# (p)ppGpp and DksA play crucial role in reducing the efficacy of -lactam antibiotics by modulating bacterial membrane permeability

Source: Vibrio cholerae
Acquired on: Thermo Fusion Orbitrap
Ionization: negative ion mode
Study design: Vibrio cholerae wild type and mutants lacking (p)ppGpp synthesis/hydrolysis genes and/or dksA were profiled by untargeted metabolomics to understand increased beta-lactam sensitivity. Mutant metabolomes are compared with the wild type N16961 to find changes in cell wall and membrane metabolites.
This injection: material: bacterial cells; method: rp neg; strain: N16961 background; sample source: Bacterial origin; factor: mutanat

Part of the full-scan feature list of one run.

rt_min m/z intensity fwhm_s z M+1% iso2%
7.58 209.0456 5.9e3 7 - - -
7.61 179.0349 1.2e4 16 - - -
7.61 200.9976 6.5e3 18 - - -
7.61 126.9791 4.9e3 12 - - -
7.61 383.8652 4.3e3 16 - - -
7.61 352.8538 4.1e3 16 - - -
7.61 98.9390 3.7e3 12 - - -
7.61 449.8557 3.2e3 9 - - -
7.64 229.1559 2.5e4 7 - - -
7.64 143.0712 1.2e4 170 - - -
7.64 90.9956 9.9e3 18 - - -
7.64 245.9845 7.1e3 43 - - -
7.64 199.0976 7.1e3 94 - - -
7.64 185.9111 6.3e3 46 - - -
7.64 264.9918 5.6e3 25 - - -
7.64 784.1507 4.6e3 12 - - -
7.64 330.8708 3.7e3 21 - - -
7.64 560.8866 3.5e3 25 - - -
7.67 90.9941 8.6e3 12 - - -
7.67 236.9793 6.3e3 19 - - -
7.67 553.8748 5.3e3 53 - - -
7.67 147.0298 5.1e3 64 - - -
7.67 272.9122 5.1e3 50 - - -
7.67 155.0712 4.3e3 34 - - -
7.67 119.9074 4.2e3 11 - - -
7.67 186.9824 4.0e3 20 - - -
7.67 388.8739 3.5e3 20 - - -
7.70 178.9937 5.1e3 32 - - -
7.70 181.9765 4.1e3 12 - - -
7.73 182.9886 3.2e4 64 - - -
7.73 178.9489 8.6e3 215 - - -
7.73 174.8290 6.8e3 50 - - -
7.73 536.8844 5.1e3 27 - - -
7.73 199.0024 4.1e3 19 - - -
7.73 128.9496 4.1e3 14 - - -
7.73 146.9439 3.8e3 41 - - -
7.76 195.0638 1.9e4 7 - - -
7.76 228.9941 1.3e4 51 - - -
7.76 91.0142 1.2e4 32 - - -
7.76 219.0307 9.4e3 11 - - -
7.76 233.0018 9.4e3 14 - - -
7.76 159.0073 8.4e3 99 - - -
7.76 444.8912 5.6e3 60 - - -
7.76 275.0161 3.1e3 18 - - -
7.79 530.8667 6.9e3 122 - - -
7.79 349.9123 5.7e3 129 - - -
7.82 514.3250 2.0e4 7 - - -
7.82 196.9843 1.4e4 30 - - -
7.82 199.0434 8.4e3 7 - - -
7.82 261.0002 4.9e3 19 - - -
7.82 290.9712 4.8e3 11 - - -
7.82 461.8814 4.3e3 28 - - -
7.85 157.0869 1.1e4 48 - - -
7.85 191.0137 9.8e3 60 - - -
7.85 521.8549 8.4e3 69 - - -
7.85 260.0046 6.4e3 78 - - -
7.85 243.9470 4.7e3 110 - - -
7.87 90.9927 1.6e4 107 - - -
7.87 127.0011 4.5e3 37 - - -
7.90 199.0000 1.5e4 28 - - -
7.90 127.0763 8.7e3 11 - - -
7.90 285.0006 7.9e3 82 - - -
7.90 214.9534 6.9e3 124 - - -
7.90 485.8873 4.8e3 50 - - -
7.90 123.0279 4.5e3 30 - - -
7.90 398.8870 3.9e3 14 - - -
7.93 168.0301 1.2e4 16 - - -
7.93 249.9050 6.3e3 83 - - -
7.93 176.9602 4.5e3 163 - - -
7.93 329.8492 4.2e3 9 - - -
7.93 156.9296 3.5e3 21 - - -
7.96 148.9701 2.1e4 271 - - -
7.96 145.0505 1.5e4 82 - - -
7.96 224.9992 8.5e3 51 - - -
7.96 230.9000 8.1e3 37 - - -
7.96 299.0162 6.8e3 74 - - -
7.96 277.9908 6.7e3 18 - - -
7.96 187.9344 5.5e3 99 - - -
7.96 267.0100 5.2e3 67 - - -
7.96 622.8785 5.0e3 46 - - -
7.96 147.9700 4.9e3 25 - - -
7.96 222.9836 4.8e3 19 - - -
7.96 243.8995 4.8e3 9 - - -
7.96 184.9159 4.2e3 23 - - -
7.99 269.1033 2.0e4 9 - - -
7.99 350.9285 1.7e4 195 - - -
7.99 175.9686 1.7e4 279 - - -
7.99 302.8994 6.0e3 27 - - -
7.99 372.9942 5.9e3 39 - - -
7.99 212.9982 4.4e3 14 - - -
7.99 385.9390 4.3e3 23 - - -
8.02 242.9898 9.5e3 53 - - -
8.02 325.9883 6.5e3 19 - - -
8.02 198.9316 4.9e3 21 - - -
8.05 230.9888 1.5e4 14 - - -
8.05 147.9628 1.3e4 263 - - -
8.05 292.0064 1.1e4 71 - - -
8.05 453.8676 9.7e3 66 - - -
8.05 90.0276 4.8e3 18 - - -
8.05 172.8320 4.4e3 12 - - -
